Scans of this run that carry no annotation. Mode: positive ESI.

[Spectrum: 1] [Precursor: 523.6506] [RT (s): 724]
505.2990  100
506.3087  25
379.2611  11
339.2593  4
507.2282  3
185.0154  3
214.9818  3
END

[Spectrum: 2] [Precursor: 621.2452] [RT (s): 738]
509.1962  100
510.1570  32
491.1929  21
492.2150  7
511.2351  4
493.2537  3
END

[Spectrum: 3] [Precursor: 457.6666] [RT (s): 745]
366.4348  100
439.2683  35
212.2517  30
367.4012  28
421.2303  23
440.2662  16
438.2391  14
245.1014  7
297.0616  7
247.0877  5
422.2190  4
187.0827  4
441.2506  3
350.2271  3
385.1063  3
283.2638  3
376.2362  3
213.2368  3
411.1150  3
410.1797  3
394.2783  3
311.3680  3
396.3856  3
279.0975  3
447.2717  3
331.1362  3
312.2141  3
369.1326  2
390.6643  2
444.4600  2
322.9594  2
313.2004  2
226.9963  2
END

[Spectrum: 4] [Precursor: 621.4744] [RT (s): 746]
509.2193  100
619.4042  37
510.1884  30
511.2240  29
491.1917  26
603.3260  20
591.2341  13
492.2390  11
604.3488  11
602.3898  10
479.2376  10
605.2312  8
610.8138  6
429.2304  6
493.2177  6
508.2009  5
339.2346  5
601.3029  5
443.2069  4
409.2604  4
421.2592  3
444.2787  3
550.2812  3
574.0110  3
579.2358  3
578.1932  3
603.7045  3
419.7406  3
428.2353  3
551.3002  3
435.2949  3
453.2834  3
507.2950  3
585.2720  3
481.3080  3
477.3398  2
END

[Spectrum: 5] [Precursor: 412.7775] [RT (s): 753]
393.2860  100
285.0984  43
394.2643  27
287.1357  22
395.2793  15
341.2029  15
269.1765  14
267.1572  12
323.2044  10
327.2281  10
227.0811  8
241.1903  7
273.1138  7
281.2377  6
286.1943  6
375.2821  6
365.3291  5
383.2304  5
268.1459  5
245.0567  4
257.1112  4
295.1258  4
205.1134  4
233.1096  4
259.1609  4
309.1707  4
217.1280  4
231.1549  4
249.1275  4
215.1096  4
337.3058  4
305.1547  4
203.1848  3
171.1148  3
283.1140  3
297.0811  3
END

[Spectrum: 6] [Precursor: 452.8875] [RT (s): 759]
312.3686  100
310.3469  14
433.1859  11
172.2129  8
435.2411  5
184.2085  4
434.2781  4
END

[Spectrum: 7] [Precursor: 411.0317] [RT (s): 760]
381.2543  100
285.1349  44
284.1270  41
382.2553  31
267.1672  23
391.2713  16
215.0313  14
283.1502  11
365.2489  8
249.1646  8
286.1636  8
201.1699  7
393.2507  7
351.3043  6
171.1541  5
213.1074  5
209.1143  5
227.1197  4
339.2047  4
265.1844  4
269.1510  4
266.1282  4
353.2480  4
205.1555  4
241.1585  3
225.1573  3
307.2657  3
197.1718  3
268.1191  3
247.1262  3
392.3486  3
287.1628  3
309.1909  3
216.0754  3
199.1070  3
173.1003  2
END

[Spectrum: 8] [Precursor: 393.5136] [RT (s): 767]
375.3111  100
268.1567  55
377.2712  40
267.1408  34
309.2101  26
335.2241  21
269.1168  19
352.2732  18
376.2249  17
185.0630  16
249.0898  15
291.2105  15
323.1965  14
325.2700  13
251.1079  12
281.1025  12
374.2166  12
181.0631  11
229.2057  11
307.1925  10
337.1465  9
211.1174  9
351.2891  8
311.0975  7
283.1644  7
293.0720  7
155.1421  7
318.1193  7
305.1136  7
177.1185  7
241.1559  6
253.1160  6
297.2563  6
238.1760  6
227.2839  6
265.0946  6
END

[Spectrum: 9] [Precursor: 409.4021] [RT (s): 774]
391.2665  100
265.1566  81
267.1588  73
249.1639  45
321.2173  35
381.2687  28
392.2284  20
213.1162  16
325.1653  14
225.1953  14
373.2619  14
279.1695  13
337.1433  13
223.1285  12
389.2876  12
268.1643  12
269.1968  12
171.1101  11
307.1932  10
393.2938  10
283.1451  9
349.3134  9
293.1484  9
266.1373  9
295.1894  9
379.2507  8
211.1338  8
193.0995  8
303.1675  8
338.1876  8
323.2095  8
339.2401  7
377.2503  7
177.1241  7
250.1626  7
285.0852  7
END

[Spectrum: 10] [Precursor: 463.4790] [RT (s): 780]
355.2326  100
445.3251  20
356.1416  17
417.2109  12
444.3249  12
421.2304  10
447.2710  9
194.0587  9
412.6787  9
320.1466  9
299.1023  7
446.1472  7
455.2414  7
256.0494  6
357.2620  6
321.2055  6
398.3660  6
441.4286  6
201.0222  6
409.1742  6
195.1069  6
391.1814  6
217.0888  5
407.1434  5
399.0860  5
269.9905  4
272.1461  4
285.1154  4
446.4847  4
369.1964  4
458.8981  4
319.1804  4
310.3342  4
322.2408  4
333.2305  3
433.3657  3
END

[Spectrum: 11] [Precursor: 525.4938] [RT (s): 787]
243.0874  100
270.2040  100
283.2573  93
489.3798  76
507.2307  75
244.1423  62
271.2927  61
506.4165  57
217.1038  56
509.2916  44
438.0533  44
516.2416  44
363.3035  35
479.1189  33
255.2988  33
284.3071  32
508.3123  29
385.1900  28
485.2407  28
482.4147  28
511.3380  28
416.3343  26
223.1733  26
482.5874  24
315.2335  23
516.5076  23
460.8344  23
396.8970  23
298.2784  22
486.3969  21
320.1780  21
252.1473  21
309.1469  21
190.9904  19
407.0679  19
329.0955  18
END

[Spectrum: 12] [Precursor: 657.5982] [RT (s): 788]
375.1646  100
639.4086  28
640.4131  26
376.1839  18
638.3123  14
655.4665  14
461.1241  11
621.4415  11
641.4142  10
623.4075  10
638.5031  9
611.3111  8
637.3726  8
499.2549  8
573.2901  7
411.3843  7
613.3110  7
638.9903  7
622.0685  7
489.1427  6
564.8969  6
587.4259  6
515.3192  6
287.1323  6
620.2672  6
493.2418  6
613.1202  6
640.9925  6
486.3343  6
359.1802  6
487.2232  6
351.1473  5
604.2100  5
551.7745  5
543.3663  5
329.0847  5
END

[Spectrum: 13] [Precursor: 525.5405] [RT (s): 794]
283.2804  100
507.3528  98
270.2589  88
506.1657  72
464.2635  50
508.2462  43
509.3573  37
327.1303  35
284.3206  35
465.1896  33
467.3478  29
243.1086  26
480.1454  25
515.6791  24
427.2491  24
517.5938  23
297.2438  22
479.2757  21
441.0620  20
489.3307  20
256.2697  19
481.1070  18
504.4798  17
485.1213  17
463.2482  17
523.3350  16
525.5424  16
381.3666  15
484.9445  15
269.1592  15
484.3435  15
465.3387  15
498.2061  15
493.2092  14
491.2406  14
477.2972  14
END

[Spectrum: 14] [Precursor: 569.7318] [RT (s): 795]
287.1252  100
552.3222  71
553.3397  69
523.2454  67
371.1435  58
567.6647  52
551.2894  52
411.3552  42
550.1285  41
527.0856  40
426.2907  37
551.9440  37
455.2720  36
551.0787  35
524.2489  34
466.3264  34
407.2254  32
535.2953  31
507.1431  31
550.5457  29
467.4312  29
550.3394  29
552.5906  28
529.1428  28
457.2829  25
548.3309  24
527.3170  24
541.1691  24
469.3411  24
525.2660  23
359.1505  22
543.7446  22
547.8174  22
484.2241  21
429.3499  21
494.3164  21
END

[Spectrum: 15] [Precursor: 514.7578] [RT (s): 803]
422.5092  100
477.3303  20
240.2903  20
495.2700  15
497.0819  15
256.3094  12
257.2958  12
496.2704  9
498.1690  7
241.2034  7
355.1669  5
353.9383  5
455.2661  5
478.4089  5
479.4088  4
341.3041  4
446.1171  4
356.2623  4
399.2340  4
272.7106  3
497.3594  3
498.4143  3
469.2589  3
435.3559  3
442.4613  3
327.2111  2
474.1079  2
502.7938  2
229.1235  2
438.1821  2
493.3658  2
324.1430  2
152.1781  2
504.8838  2
424.4681  2
277.1373  2
END

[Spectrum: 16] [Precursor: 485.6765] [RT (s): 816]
483.2549  100
255.1797  75
375.3430  71
468.0888  67
466.3963  67
467.4682  61
262.2094  50
256.0737  47
345.3028  42
441.3262  36
469.5246  36
260.2405  35
237.1155  35
207.1469  33
339.3655  32
369.3031  30
196.9594  25
483.5545  25
421.2319  22
347.1526  22
327.3343  22
285.0842  19
424.1788  19
407.2094  17
341.1909  17
427.2716  17
400.4600  16
421.6804  16
401.6781  14
261.0219  14
373.9584  14
153.0837  13
278.1780  13
467.2173  13
405.1482  12
381.0809  12
END

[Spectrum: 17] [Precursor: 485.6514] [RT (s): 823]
469.3387  100
441.3330  97
360.2934  96
467.0672  81
345.1457  76
457.2219  72
443.2069  71
256.1542  64
361.1108  62
313.2561  61
405.1147  60
271.1365  58
466.3767  56
429.2422  55
295.2007  54
442.2740  49
464.5184  49
440.2926  49
468.1212  47
423.3171  47
387.0107  45
294.1782  44
283.3282  44
458.3276  40
411.2404  38
302.2251  37
449.3247  37
398.9608  37
415.2350  36
465.0536  35
292.1091  32
262.9395  31
193.0843  31
304.1726  31
301.2736  31
341.0994  31
END

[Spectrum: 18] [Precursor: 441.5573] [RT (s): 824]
423.2869  100
287.1738  35
369.2821  23
315.1826  22
404.1473  21
422.2447  19
300.1714  19
353.2040  18
424.4543  18
405.2537  16
257.2310  15
261.0964  15
145.0344  15
381.3114  14
269.1468  13
215.1052  12
409.1414  12
371.1534  11
163.0639  11
235.1293  11
143.1154  11
190.9927  10
277.2310  10
325.3111  10
417.0723  10
258.3033  9
424.2428  9
123.0530  9
213.2450  9
325.6520  9
151.1757  9
395.1633  9
175.1618  8
323.3035  8
373.1490  8
283.0288  8
END

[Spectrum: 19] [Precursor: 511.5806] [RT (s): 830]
509.4914  100
255.1494  20
493.3976  15
463.2495  14
256.1776  12
284.3123  11
491.4344  11
467.2772  10
509.7945  9
495.3116  9
327.1814  9
494.2820  8
508.3924  8
477.4474  7
423.2446  7
397.2314  6
508.5868  6
283.2457  6
461.1811  6
413.2760  6
489.5888  5
469.2042  5
421.2362  5
481.5118  5
453.3444  5
492.4613  5
465.2938  5
490.3255  5
408.2413  4
466.1822  4
462.2939  4
381.1834  4
337.2646  4
401.2443  4
483.3036  4
286.3574  4
END

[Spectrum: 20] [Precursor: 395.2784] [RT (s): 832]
377.3114  100
311.2196  79
268.1542  64
251.2014  47
281.1746  46
375.2921  34
269.1598  32
376.3076  27
293.1820  25
253.1163  25
323.1688  24
312.1896  23
363.2173  20
185.0726  20
307.1641  20
215.1534  19
173.2142  18
297.1789  16
267.1569  16
231.1049  16
239.1170  15
213.2063  15
211.1871  14
375.8817  14
282.3113  14
378.4380  14
249.0595  13
346.1801  13
174.0943  12
391.0822  12
271.2103  11
354.3889  11
292.0851  11
310.3357  11
353.2386  10
172.9915  10
END

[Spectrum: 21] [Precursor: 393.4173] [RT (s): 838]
281.1722  100
149.0242  52
279.1327  28
282.1642  23
280.0114  19
259.8698  13
150.0277  11
113.0390  11
377.2535  9
293.1406  6
174.1469  6
376.2719  4
261.8028  4
167.0313  4
335.2410  4
198.1469  3
307.2097  3
168.9281  3
260.9144  3
337.0529  3
262.7122  2
337.3096  2
151.1714  2
311.2095  2
275.3032  2
168.0901  2
167.8788  2
END

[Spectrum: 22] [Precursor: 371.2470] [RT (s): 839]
129.0793  100
259.1095  90
147.0430  57
111.0749  37
240.8082  34
241.0843  23
259.9948  5
148.0515  4
258.3036  3
130.0027  3
END

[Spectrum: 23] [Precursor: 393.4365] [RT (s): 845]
270.1273  100
289.1855  26
269.1436  25
281.1892  21
307.1337  21
177.1521  18
149.0203  17
377.2310  13
265.1672  11
376.2662  9
271.2215  9
268.1906  9
157.1231  9
197.1294  9
255.0887  8
178.1571  8
321.1806  8
279.1584  7
293.1020  7
213.1080  7
199.1636  7
267.1758  7
309.1997  7
227.0863  7
249.1084  6
290.1221  6
263.1388  6
237.1426  6
349.2314  6
225.2241  5
217.0240  5
201.1299  5
243.1645  5
223.0987  5
224.0986  5
304.2156  5
END

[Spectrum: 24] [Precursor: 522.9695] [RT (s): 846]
298.3279  100
271.2778  15
299.3239  11
427.1298  5
521.1501  5
505.3388  5
411.4505  3
296.2982  3
268.2489  3
377.2914  3
306.8250  3
311.2718  2
321.2548  2
END

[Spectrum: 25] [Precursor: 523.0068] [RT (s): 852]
298.3549  100
270.3105  75
255.1348  30
299.3517  16
521.3952  10
197.1440  6
467.2863  6
507.4483  6
482.1794  5
480.1170  5
256.1169  5
296.2965  5
477.2778  5
505.5040  5
503.2535  4
397.2990  3
393.1688  3
318.0901  3
295.1644  3
298.9647  3
465.3101  3
443.3344  3
464.2378  3
367.3587  3
428.2614  3
453.2754  2
353.2141  2
504.2046  2
409.2326  2
379.3578  2
475.4535  2
268.2669  2
166.1155  2
352.1032  2
382.2236  2
479.3055  2
END

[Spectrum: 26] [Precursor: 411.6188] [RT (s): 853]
393.2727  100
394.2758  30
269.0982  14
268.1621  12
301.0877  11
335.3036  9
309.2145  8
267.1692  7
323.1804  6
395.3358  5
287.2558  5
283.1517  5
375.3478  5
382.2672  4
217.2012  4
259.2136  4
392.3320  3
251.1915  3
336.3136  3
383.1451  3
243.2267  3
199.1427  3
365.3593  3
229.1846  2
285.1752  2
281.2123  2
123.1473  2
145.0660  2
263.1176  2
207.0652  2
193.1917  2
227.1703  2
151.1648  2
171.1375  2
175.0927  2
155.1026  2
END

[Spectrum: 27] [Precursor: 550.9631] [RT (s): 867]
298.3502  100
491.3485  29
299.3374  19
461.3306  18
393.2134  12
439.3134  11
462.3319  10
343.1730  9
297.1138  8
492.3853  8
479.2915  5
239.0685  4
433.2941  4
493.3344  3
377.3717  3
532.2860  3
477.2975  3
534.3703  3
344.2195  3
463.3850  3
475.2870  3
549.3035  2
378.1522  2
437.2673  2
197.1056  2
489.0949  2
271.3421  2
END

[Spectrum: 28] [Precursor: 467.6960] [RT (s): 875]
215.0464  100
448.4261  32
451.3150  23
197.0841  22
449.5160  16
239.2238  14
421.0017  14
449.1797  11
448.1817  10
429.3604  9
299.7724  8
210.1835  8
360.4280  8
198.1466  8
281.1176  8
354.1468  7
321.3032  7
424.3030  7
432.1801  7
164.1887  6
198.9278  6
216.0711  6
230.1801  6
161.0530  5
368.2718  5
387.1505  5
418.0840  5
265.2718  5
441.2092  5
283.2176  5
337.1465  5
427.3657  4
413.1216  4
354.8988  4
458.7717  4
266.9281  4
END

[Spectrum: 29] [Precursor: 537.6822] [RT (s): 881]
255.1600  100
197.0966  16
256.1222  12
213.0809  9
491.4552  3
369.1248  3
520.3204  2
END

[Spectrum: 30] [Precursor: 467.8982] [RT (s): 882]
421.2995  100
424.2766  88
448.3336  87
451.2654  80
198.8775  66
450.4316  58
458.1770  56
449.3691  56
283.1111  56
433.3016  55
421.7622  54
313.3000  52
214.9530  49
351.1690  49
326.3873  48
409.1245  47
354.8672  45
312.3456  44
311.0750  44
423.3375  43
434.1486  43
352.3344  42
239.0671  40
155.0721  39
368.3389  37
328.0844  37
425.4310  36
339.2352  36
162.9593  34
284.1669  34
217.1362  33
437.7155  32
441.2408  32
404.2718  32
412.1936  31
210.1783  29
END

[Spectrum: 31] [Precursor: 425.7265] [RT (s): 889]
407.2499  100
365.1158  53
424.1435  40
408.2829  39
255.1170  31
239.1082  29
379.0603  28
185.0872  27
250.2290  26
416.1786  26
184.1760  26
323.2848  24
365.3326  24
381.1363  23
367.3229  22
406.4578  21
307.2094  19
183.0843  18
145.0968  18
371.3343  18
348.1467  17
219.1157  17
258.7415  17
366.1816  16
409.1456  15
281.7719  15
301.2697  14
339.1408  14
201.1419  14
319.1277  14
288.9536  14
337.1250  13
308.9595  13
247.9906  13
335.9905  13
173.1123  13
END

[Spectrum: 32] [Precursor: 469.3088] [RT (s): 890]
467.3668  100
283.1618  18
451.3945  13
355.0453  8
428.2704  7
185.1795  7
359.2722  6
449.3503  6
451.0535  6
440.8446  6
433.2902  6
339.2420  5
311.0949  5
313.2091  5
327.2001  5
385.7404  4
405.2363  4
331.8031  4
422.3146  4
245.1219  4
270.2816  4
407.1870  4
343.0760  4
335.1208  4
449.7422  3
197.1180  3
402.2669  3
258.1470  3
357.3972  3
329.1651  3
269.1603  3
358.1931  3
461.3978  3
193.0188  3
249.1370  3
440.3500  3
END

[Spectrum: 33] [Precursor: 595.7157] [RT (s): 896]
313.1708  100
255.1467  24
314.1794  19
271.1687  14
256.0920  4
272.1176  2
END

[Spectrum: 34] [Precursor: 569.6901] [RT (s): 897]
313.1671  100
255.1233  27
271.1200  18
314.1932  15
213.1394  4
256.1731  3
272.1631  3
311.2122  3
END

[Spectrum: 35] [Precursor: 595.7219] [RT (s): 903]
313.1735  100
255.1696  26
314.1981  16
271.1461  12
272.2077  5
213.1212  3
END

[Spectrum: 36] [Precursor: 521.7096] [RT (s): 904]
461.3246  100
239.1027  37
462.3083  25
240.1120  11
463.3322  10
511.7425  6
504.3360  6
271.1801  5
457.3600  5
395.1786  4
299.1802  4
501.3969  3
512.3375  3
298.3280  3
419.2820  3
373.1699  3
266.2872  3
355.3030  3
481.3239  2
520.1625  2
270.2251  2
488.0541  2
282.2093  2
257.0528  2
253.0530  2
END

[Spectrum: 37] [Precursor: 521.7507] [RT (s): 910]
461.3353  100
239.1055  85
462.3574  33
503.1749  7
463.3396  6
513.3328  6
240.1707  5
481.2432  5
364.2715  5
334.3256  5
332.2093  5
410.2086  5
298.3388  5
211.1114  4
284.9946  4
330.7084  4
151.0721  4
505.2901  4
405.2311  4
409.0542  4
210.0216  4
502.5103  4
479.2447  4
438.2183  3
512.3044  3
504.3517  3
285.2469  3
277.1901  3
157.0138  3
476.3370  3
285.9292  3
337.8030  3
280.3505  3
289.1083  3
476.9608  3
503.3965  3
END

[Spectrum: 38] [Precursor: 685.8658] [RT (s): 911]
681.4170  100
683.4319  72
680.4349  67
682.3592  60
682.7501  60
678.4885  46
679.4399  43
682.0272  33
669.4214  27
649.4236  20
515.4380  19
677.3685  19
665.2812  19
680.9614  18
651.4335  18
615.4846  17
640.3378  17
679.0685  16
389.2890  16
571.4255  14
558.0577  14
667.1653  13
678.0104  12
331.1320  12
557.2356  11
573.0886  11
643.2276  11
447.3661  11
664.7873  11
495.2731  10
664.4436  10
300.2125  10
659.1504  10
553.5289  10
579.3160  10
513.1655  10
END

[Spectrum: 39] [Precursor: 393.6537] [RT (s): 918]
268.1318  100
269.1331  39
267.1466  21
335.3018  12
375.3163  8
199.1239  6
251.1652  6
211.2073  5
309.1693  4
336.2594  4
265.1594  4
225.2250  4
241.1708  4
283.1125  4
310.2291  4
270.1354  4
212.1717  3
323.1784  3
253.1129  3
227.1306  3
291.1417  3
284.1935  3
252.1326  3
295.1411  3
213.0729  3
249.2090  2
239.1142  2
223.1107  2
157.1443  2
200.1475  2
305.1846  2
277.1573  2
226.1518  2
END

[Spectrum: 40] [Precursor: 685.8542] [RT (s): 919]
428.9597  100
520.4907  95
256.0849  78
445.3029  71
684.1823  66
513.4287  51
668.5528  46
385.2094  42
502.1211  40
469.3347  35
495.4899  29
629.3329  25
430.1140  23
613.2403  21
599.2084  19
530.1161  18
616.3965  14
557.2671  11
END

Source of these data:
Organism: Fungi
MS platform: amaZon X
Preparation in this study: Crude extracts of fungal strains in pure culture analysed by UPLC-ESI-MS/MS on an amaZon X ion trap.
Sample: setting: root endosphere isolate; material: crude extract of pure fungal culture; method: UPLC-ESI-MS/MS, amaZon X
Data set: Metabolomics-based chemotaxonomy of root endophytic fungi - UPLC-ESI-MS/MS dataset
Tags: Endophytes, Fungi
